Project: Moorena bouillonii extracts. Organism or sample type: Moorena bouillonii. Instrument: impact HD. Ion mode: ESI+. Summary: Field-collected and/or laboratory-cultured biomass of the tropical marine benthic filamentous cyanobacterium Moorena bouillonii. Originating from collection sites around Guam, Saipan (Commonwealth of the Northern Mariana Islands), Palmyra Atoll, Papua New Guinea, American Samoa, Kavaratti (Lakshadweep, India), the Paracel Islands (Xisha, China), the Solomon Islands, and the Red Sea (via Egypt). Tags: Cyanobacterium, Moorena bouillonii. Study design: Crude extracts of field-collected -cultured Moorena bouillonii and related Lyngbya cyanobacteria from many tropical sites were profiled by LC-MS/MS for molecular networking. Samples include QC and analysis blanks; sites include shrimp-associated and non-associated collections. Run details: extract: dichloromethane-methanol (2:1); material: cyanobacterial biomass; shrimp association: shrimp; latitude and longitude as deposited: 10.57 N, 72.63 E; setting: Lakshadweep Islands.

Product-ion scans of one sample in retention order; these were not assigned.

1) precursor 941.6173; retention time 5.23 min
364.3129 200
365.3166 55
400.2914 26
446.3185 999
447.3232 234
448.3243 26
482.2964 340
483.3011 93
484.2935 99
485.2971 28

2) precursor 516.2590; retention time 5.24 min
398.2744 506
399.2797 142
400.2724 199
434.2532 999
435.2563 296
436.2507 630
437.2564 105
438.2489 51
480.2781 62
516.2557 84

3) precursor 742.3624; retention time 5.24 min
501.2253 130
634.3202 476
635.3184 193
651.3241 156
652.3237 98
724.3522 999
725.3560 444
739.5046 152
740.4990 100
742.3599 122

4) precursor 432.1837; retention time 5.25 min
126.0109 110
169.0343 135
182.0428 80
338.1599 58
360.2262 39
396.2044 999
397.2091 253
398.2031 281
399.2062 53
432.1832 513

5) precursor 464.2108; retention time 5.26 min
364.3127 163
365.3158 120
388.2596 203
389.2630 113
392.3092 65
424.2372 659
425.2407 503
426.2356 999
427.2380 257
462.2129 69

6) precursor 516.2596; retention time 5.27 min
398.2750 583
399.2787 164
400.2718 174
434.2531 999
435.2556 290
436.2515 612
437.2538 114
480.2824 116
482.2776 39
516.2579 80

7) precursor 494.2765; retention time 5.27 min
162.0904 205
398.2756 683
399.2783 309
400.2715 229
426.2698 147
434.2524 999
435.2573 359
436.2484 718
462.2507 554
464.2447 259

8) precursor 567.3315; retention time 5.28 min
421.2325 63
435.2488 139
436.2552 61
507.2708 46
522.2961 167
523.3012 55
535.3049 309
536.3068 127
565.2794 139
567.3305 999

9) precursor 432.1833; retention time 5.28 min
126.0117 61
169.0327 109
182.0441 70
338.1614 59
360.2280 57
396.2053 999
397.2073 233
398.2020 361
399.2110 67
432.1827 669

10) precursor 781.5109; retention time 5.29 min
315.0923 103
413.2076 181
495.2895 286
567.3124 406
609.3619 114
695.4337 102
707.4376 485
708.4405 194
763.5034 195
781.5090 999

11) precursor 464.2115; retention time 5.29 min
364.3127 348
365.3159 251
388.2595 145
392.3082 148
393.3119 92
402.2884 88
424.2379 625
425.2403 479
426.2351 999
427.2380 261

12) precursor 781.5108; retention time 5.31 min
413.2093 224
487.3725 122
495.2890 267
567.3130 373
568.3171 168
623.3782 127
707.4371 768
708.4427 284
763.5013 216
781.5103 999

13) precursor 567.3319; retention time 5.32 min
421.2337 62
435.2477 137
436.2513 43
522.2957 127
523.3025 57
535.3062 337
536.3082 123
539.2974 47
565.2792 134
567.3315 999

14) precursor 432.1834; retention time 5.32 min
126.0126 85
169.0342 112
182.0419 89
338.1613 45
360.2248 45
396.2050 999
397.2082 249
398.2038 302
399.2043 68
432.1841 505

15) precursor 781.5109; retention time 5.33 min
413.2080 110
495.2897 260
554.3040 89
567.3126 259
568.3164 86
637.3934 111
707.4366 999
708.4396 393
763.4993 179
781.5114 984

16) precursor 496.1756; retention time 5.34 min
422.2223 597
423.2251 155
424.2198 214
458.2000 999
459.2031 270
460.1973 676
461.1999 175
462.1952 106
494.1791 66
496.1759 70

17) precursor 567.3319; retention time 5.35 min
434.2402 35
435.2487 106
436.2515 58
507.2785 41
522.2961 95
523.3005 59
535.3042 270
536.3086 104
565.2783 136
567.3309 999

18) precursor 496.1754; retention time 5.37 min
422.2221 550
423.2264 158
424.2197 187
458.2000 999
459.2036 273
460.1977 644
461.2010 172
462.1945 113
494.1783 66
496.1750 60

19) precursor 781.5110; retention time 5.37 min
301.0768 123
495.2885 284
567.3144 272
568.3167 133
637.3911 142
679.4047 354
707.4378 735
708.4396 279
763.5017 200
781.5109 999

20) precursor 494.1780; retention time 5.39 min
169.0336 53
422.2220 583
423.2252 156
424.2196 188
458.2001 999
459.2038 292
460.1973 652
461.2007 116
462.1954 50
494.1766 70

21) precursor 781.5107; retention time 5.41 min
495.2919 249
567.3097 149
679.4046 936
680.4058 387
681.4088 112
707.4360 694
708.4412 314
709.4460 108
763.5020 167
781.5090 999

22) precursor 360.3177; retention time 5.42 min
85.0696 11
95.0558 16
103.0253 33
105.0413 999
106.0445 90
122.0702 187
123.0733 22
256.2497 41
257.2536 13
360.3176 316

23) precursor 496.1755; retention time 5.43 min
422.2222 614
423.2249 162
424.2194 201
458.1998 999
459.2029 267
460.1972 620
461.1994 185
462.1952 115
494.1766 64
496.1746 63

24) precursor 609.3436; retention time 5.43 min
421.2331 33
493.2564 17
522.2970 57
523.2948 20
547.2668 21
548.2761 15
581.3112 87
582.3173 29
607.2916 153
609.3432 999

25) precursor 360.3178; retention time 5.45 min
79.0216 17
95.0550 11
103.0254 25
105.0413 999
106.0449 82
109.0732 10
122.0700 186
123.0727 12
256.2488 47
360.3174 265

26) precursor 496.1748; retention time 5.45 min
169.0340 81
182.0427 58
422.2217 513
423.2248 179
424.2197 176
458.1997 999
459.2037 242
460.1974 569
461.1993 143
462.1938 106

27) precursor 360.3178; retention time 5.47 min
79.0217 19
95.0563 13
103.0257 27
105.0413 999
106.0449 83
122.0702 183
123.0730 15
256.2495 40
360.3174 285

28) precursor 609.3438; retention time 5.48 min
459.2129 15
460.2224 20
461.2282 28
522.2965 23
547.2681 235
548.2717 104
549.2778 19
581.3129 27
607.2909 999
609.3438 244

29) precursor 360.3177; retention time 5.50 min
79.0210 12
95.0557 13
103.0254 39
105.0413 999
106.0450 66
122.0700 175
123.0728 16
256.2492 48
360.3174 283

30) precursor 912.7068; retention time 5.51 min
224.1462 22
262.1275 51
376.2003 23
503.3061 26
616.3934 49
617.4013 18
659.2892 31
672.5196 28
799.6282 21
912.7069 999

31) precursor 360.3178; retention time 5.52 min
79.0221 16
95.0558 10
103.0251 32
105.0413 999
106.0449 92
122.0699 157
123.0735 11
256.2489 45
360.3172 232

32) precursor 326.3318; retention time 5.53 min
88.0441 13
95.0547 7
102.0624 26
116.0794 9
144.1137 8
158.1312 17
172.1500 10
256.2490 376
257.2533 62
326.3314 999

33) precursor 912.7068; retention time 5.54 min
224.1472 18
262.1253 47
376.2025 37
503.3087 42
558.4482 18
616.3932 74
659.2873 41
672.5179 17
799.6202 23
912.7059 999

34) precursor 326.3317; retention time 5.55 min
88.0446 22
88.0810 7
102.0626 26
116.0806 10
144.1136 9
158.1313 19
172.1494 14
256.2492 391
257.2524 62
326.3312 999

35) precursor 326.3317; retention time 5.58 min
88.0446 23
102.0624 27
116.0798 12
144.1145 14
158.1308 19
172.1488 10
256.2489 389
257.2524 71
284.2808 8
326.3316 999

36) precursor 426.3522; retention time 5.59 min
102.0631 35
162.0903 94
352.3117 31
366.3284 999
367.3323 301
368.3346 36
394.3245 387
395.3275 115
410.2589 30
426.3524 45

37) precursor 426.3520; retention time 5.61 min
102.0624 45
144.0782 33
162.0908 84
352.3117 32
366.3285 999
367.3318 256
368.3355 37
394.3251 367
395.3285 106
426.3530 31

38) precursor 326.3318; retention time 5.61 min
88.0450 27
102.0622 27
116.0794 7
158.1315 12
172.1471 7
256.2495 368
257.2514 61
258.2550 7
284.2812 9
326.3315 999

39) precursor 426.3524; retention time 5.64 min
102.0630 53
144.0779 29
162.0902 89
352.3120 35
366.3287 999
367.3318 297
368.3337 43
394.3244 356
395.3279 94
426.3517 27

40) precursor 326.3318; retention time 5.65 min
74.0276 8
88.0450 26
102.0620 32
116.0803 8
144.1128 14
158.1311 15
172.1482 9
256.2494 406
257.2531 68
326.3313 999

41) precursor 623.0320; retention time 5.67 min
393.9638 186
413.9709 123
455.9828 179
475.9896 203
477.9852 335
540.0042 868
558.0146 283
561.2845 215
621.3068 950
623.0318 999

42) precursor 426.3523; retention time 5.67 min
102.0626 40
162.0906 85
352.3127 27
366.3282 999
367.3319 291
368.3347 40
390.2769 27
394.3246 381
395.3279 93
426.3522 37

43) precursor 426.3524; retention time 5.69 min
102.0621 67
144.0780 30
162.0902 77
366.3284 999
367.3316 297
390.2747 141
391.2784 41
394.3247 389
395.3275 106
426.3519 29

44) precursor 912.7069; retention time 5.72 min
262.1285 76
376.2068 36
503.3088 34
616.3943 48
617.4002 18
643.2867 21
672.5208 28
673.3010 15
799.6253 22
912.7057 999

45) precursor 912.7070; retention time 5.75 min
224.1469 18
262.1277 49
376.2017 37
413.2558 14
503.3052 23
616.3928 57
617.4009 13
643.2908 30
672.5225 18
912.7069 999

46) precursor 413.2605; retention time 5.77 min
105.0426 37
119.0576 33
170.9845 101
188.9968 226
189.9976 51
301.1299 469
302.1329 114
411.3391 33
413.2600 999

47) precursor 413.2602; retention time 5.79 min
105.0427 11
170.9837 90
171.9854 9
188.9962 214
190.0025 12
301.1295 467
302.1322 105
303.1356 13
319.1368 11
413.2597 999

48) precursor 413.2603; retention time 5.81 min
170.9836 95
171.9897 11
188.9967 254
190.0010 29
301.1290 560
302.1329 125
303.1348 10
319.1403 11
320.1445 11
413.2596 999

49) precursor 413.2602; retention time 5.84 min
105.0410 11
170.9842 80
188.9962 244
190.0010 19
191.0038 9
301.1294 584
302.1341 67
303.1368 9
319.1367 11
413.2597 999

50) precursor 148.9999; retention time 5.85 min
65.0037 488
79.9957 50
93.0041 144
121.0019 656
122.0056 53
148.9999 999

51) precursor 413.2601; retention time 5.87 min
105.0411 16
170.9836 95
171.9877 17
188.9961 241
191.0026 12
301.1291 700
302.1333 115
303.1367 14
319.1389 13
413.2599 999

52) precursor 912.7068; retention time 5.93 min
224.1481 13
262.1274 64
376.2034 29
479.2657 11
503.3048 29
616.3923 55
617.3973 13
672.5210 21
799.6227 17
912.7070 999

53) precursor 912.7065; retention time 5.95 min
224.1485 11
262.1277 52
376.2036 29
503.3058 34
616.3933 58
617.3967 22
657.3041 18
672.5214 20
799.6180 11
912.7057 999

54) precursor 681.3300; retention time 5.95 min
479.2384 147
565.2776 104
579.2972 153
580.3038 999
581.3067 433
582.3078 87
594.3191 123
607.2911 188
649.3051 134
681.3307 566

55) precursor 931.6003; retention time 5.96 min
565.2750 669
566.2839 396
593.2748 351
607.2516 242
653.2975 906
654.3013 354
657.3052 240
885.5585 260
886.5599 205
931.5998 999

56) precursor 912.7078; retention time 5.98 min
224.1476 14
262.1269 58
376.2026 35
503.3048 30
616.3931 58
617.3959 16
657.3066 26
672.5186 24
799.6222 20
912.7060 999

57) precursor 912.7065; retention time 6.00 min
224.1474 14
262.1263 53
263.1320 12
376.2031 30
503.3062 37
616.3953 54
617.3970 20
672.5156 16
799.6208 16
912.7065 999

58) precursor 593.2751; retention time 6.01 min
224.1476 98
421.2336 33
492.2138 45
503.2409 977
504.2449 349
505.2422 69
549.2838 397
550.2869 178
565.2798 66
593.2754 999

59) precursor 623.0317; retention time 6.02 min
393.9632 176
413.9707 119
415.9657 116
455.9824 165
475.9898 187
477.9857 312
540.0037 822
558.0151 269
621.3068 232
623.0320 999

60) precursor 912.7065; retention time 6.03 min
262.1282 51
366.1803 11
376.2022 33
503.3058 31
616.3940 48
617.3968 20
657.3051 13
672.5175 15
799.6205 19
912.7062 999

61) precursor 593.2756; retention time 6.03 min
224.1481 53
503.2411 956
504.2440 370
505.2460 73
521.2877 47
549.2849 430
550.2883 190
565.2805 78
566.2849 34
593.2745 999

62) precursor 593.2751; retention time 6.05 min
224.1486 38
492.2134 40
503.2411 999
504.2447 379
505.2441 68
521.2868 45
549.2838 401
550.2877 169
565.2787 70
593.2752 947

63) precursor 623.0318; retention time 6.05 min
393.9647 176
413.9702 104
415.9671 106
455.9832 152
475.9889 182
477.9860 315
540.0037 863
558.0156 277
621.3069 141
623.0319 999

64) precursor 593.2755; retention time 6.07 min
224.1473 64
492.2141 35
503.2410 986
504.2440 392
505.2435 85
521.2888 45
549.2844 429
550.2876 178
565.2794 80
593.2747 999

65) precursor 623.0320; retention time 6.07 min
393.9629 187
413.9713 126
415.9661 104
455.9833 170
475.9894 182
477.9851 326
540.0038 883
558.0151 277
621.3057 102
623.0317 999

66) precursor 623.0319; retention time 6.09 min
331.9433 119
393.9631 249
413.9697 133
415.9661 148
455.9825 181
475.9897 221
477.9853 383
540.0038 909
558.0148 299
623.0317 999

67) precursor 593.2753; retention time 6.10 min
224.1482 96
492.2133 40
503.2412 999
504.2437 426
505.2434 64
521.2861 41
549.2839 398
550.2882 184
565.2786 77
593.2748 952

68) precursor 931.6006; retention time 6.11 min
565.2778 563
566.2863 408
593.2744 340
594.2819 102
607.2552 177
653.2981 795
654.3010 297
885.5571 256
886.5569 142
931.5981 999

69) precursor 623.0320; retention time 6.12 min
331.9443 105
393.9636 210
413.9712 130
415.9659 118
455.9837 172
475.9899 207
477.9855 345
540.0037 885
558.0148 308
623.0318 999

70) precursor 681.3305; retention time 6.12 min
480.2478 139
503.2419 126
549.2841 356
550.2863 143
593.2754 999
594.2796 376
608.2991 216
649.3015 240
650.3062 110
681.3290 790

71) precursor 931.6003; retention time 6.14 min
565.2772 669
566.2840 357
593.2745 293
594.2774 151
607.2557 221
653.2977 827
654.3019 324
885.5559 308
886.5620 178
931.6003 999

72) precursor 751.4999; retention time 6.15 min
237.2063 16
243.0696 27
311.2466 54
312.2498 20
473.3090 14
495.2896 724
496.2928 226
497.2922 35
585.2836 22
751.5008 999

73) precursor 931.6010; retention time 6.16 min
565.2791 578
566.2833 366
593.2742 250
594.2788 146
607.2534 225
653.2980 818
654.3018 408
885.5551 274
886.5594 145
931.5990 999

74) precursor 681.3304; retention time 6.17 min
480.2486 117
503.2411 168
549.2849 389
550.2875 131
593.2757 999
594.2792 420
595.2822 93
608.2985 175
649.3036 245
681.3294 702

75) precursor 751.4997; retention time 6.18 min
95.0541 10
237.2061 19
243.0669 11
311.2481 42
312.2514 21
473.3042 20
495.2895 716
496.2931 218
497.2909 50
751.4985 999

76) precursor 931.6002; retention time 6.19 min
224.1478 139
565.2773 554
566.2861 351
593.2738 293
607.2530 202
653.2979 774
654.2994 371
885.5597 248
886.5608 174
931.5996 999

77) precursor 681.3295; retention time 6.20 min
480.2467 97
503.2401 175
549.2840 376
550.2869 126
575.2640 92
593.2745 999
594.2792 348
608.2971 165
649.3024 210
681.3295 587

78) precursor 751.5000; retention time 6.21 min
243.0694 14
311.2469 56
312.2508 12
473.3170 9
495.2898 745
496.2932 204
497.2930 43
619.2885 10
749.5208 10
751.4991 999

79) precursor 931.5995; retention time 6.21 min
565.2766 476
566.2851 300
593.2739 340
594.2794 118
607.2534 160
653.2963 712
654.3005 368
885.5586 279
886.5656 156
931.5985 999

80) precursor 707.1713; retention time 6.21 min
223.0465 93
276.1108 43
299.0518 78
301.0506 87
355.0612 103
356.0591 90
357.0588 138
359.0199 44
361.0191 53
707.1694 999

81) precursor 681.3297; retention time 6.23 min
503.2404 188
549.2843 453
550.2879 141
559.2691 118
593.2755 999
594.2792 437
608.2981 174
649.3020 265
650.3052 127
681.3295 671

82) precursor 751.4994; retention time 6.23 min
237.2056 19
243.0688 14
311.2480 42
312.2505 23
473.3063 19
495.2901 689
496.2928 210
497.2935 38
619.2898 13
751.4991 999

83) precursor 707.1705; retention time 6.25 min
223.0467 59
284.9971 65
299.0521 77
301.0468 65
355.0619 115
356.0614 105
357.0598 152
361.0168 83
373.0905 55
707.1697 999

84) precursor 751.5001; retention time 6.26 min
237.2057 33
311.2473 43
312.2505 22
495.2904 803
496.2950 205
497.2967 42
748.5032 28
748.7007 22
749.5197 66
751.4988 999

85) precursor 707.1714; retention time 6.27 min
248.1126 112
276.1095 93
355.0627 97
356.0632 125
357.0599 144
359.0174 71
360.0201 74
361.0135 76
389.2004 79
707.1695 999

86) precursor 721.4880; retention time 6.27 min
104.0343 10
105.0417 16
283.2164 11
311.2490 21
467.2570 73
468.2587 21
495.2901 145
496.2922 58
496.3380 14
721.4876 999

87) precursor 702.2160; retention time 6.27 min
223.0465 382
283.2133 591
284.9951 281
299.0487 423
311.2476 612
355.0596 999
356.0627 302
359.0207 516
429.0858 227
519.4380 341

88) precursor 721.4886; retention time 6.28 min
105.0406 16
283.2146 18
311.2469 25
467.2583 83
468.2587 26
473.3082 10
495.2898 191
496.2929 51
497.2963 11
721.4885 999

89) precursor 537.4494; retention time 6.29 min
95.0553 163
109.0730 155
121.0750 188
135.0913 232
283.2131 731
284.2173 169
311.2475 999
312.2504 253
519.4363 345
535.2697 245

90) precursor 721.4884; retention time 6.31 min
237.2064 12
264.1459 13
283.2150 15
311.2474 26
467.2571 94
468.2631 26
495.2895 174
496.2937 47
497.2980 11
721.4886 999

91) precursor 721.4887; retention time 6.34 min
264.1451 28
283.2135 20
311.2482 24
467.2561 108
468.2611 30
482.3601 13
495.2892 181
496.2920 52
500.3702 13
721.4889 999

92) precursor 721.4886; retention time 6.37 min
264.1459 34
283.2144 11
311.2457 22
467.2565 94
468.2615 32
482.3589 20
495.2896 176
496.2924 54
500.3706 16
721.4879 999

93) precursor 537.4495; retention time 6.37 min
95.0557 141
121.0745 196
135.0924 208
149.1091 144
237.2049 147
283.2146 838
311.2471 999
312.2518 186
519.4382 339
535.2659 152

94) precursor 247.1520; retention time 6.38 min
107.0317 41
124.0612 999
125.0650 94
148.0631 211
165.0910 147

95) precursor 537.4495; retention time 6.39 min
95.0559 145
109.0744 131
121.0744 149
135.0928 173
149.1093 156
237.2057 162
283.2137 693
311.2466 999
312.2513 248
519.4393 249

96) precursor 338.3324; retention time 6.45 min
95.0539 229
102.0641 227
111.0525 225
114.0653 339
121.0737 506
123.0907 313
139.0873 260
149.1081 274
256.2482 999
338.3324 591

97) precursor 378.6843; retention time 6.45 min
103.0256 81
105.0413 999
106.0450 71
132.0544 45
166.1014 37
184.1141 75
237.1036 40
239.0971 27
244.1088 28
252.1097 35

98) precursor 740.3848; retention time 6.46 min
311.2462 121
680.3538 64
681.3687 999
682.3709 501
683.3731 111
693.4670 40
705.4559 39
738.5963 41
738.7840 143
740.3816 603

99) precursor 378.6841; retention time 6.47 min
79.0215 31
103.0252 73
105.0411 999
106.0451 66
132.0554 58
166.1001 31
184.1104 34
243.1063 20
251.1059 26
377.1702 18

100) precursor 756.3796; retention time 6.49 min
105.0402 139
522.2963 112
565.2780 999
566.2826 375
635.2860 340
636.2878 128
652.3651 249
712.3870 315
713.3898 162
756.3790 160
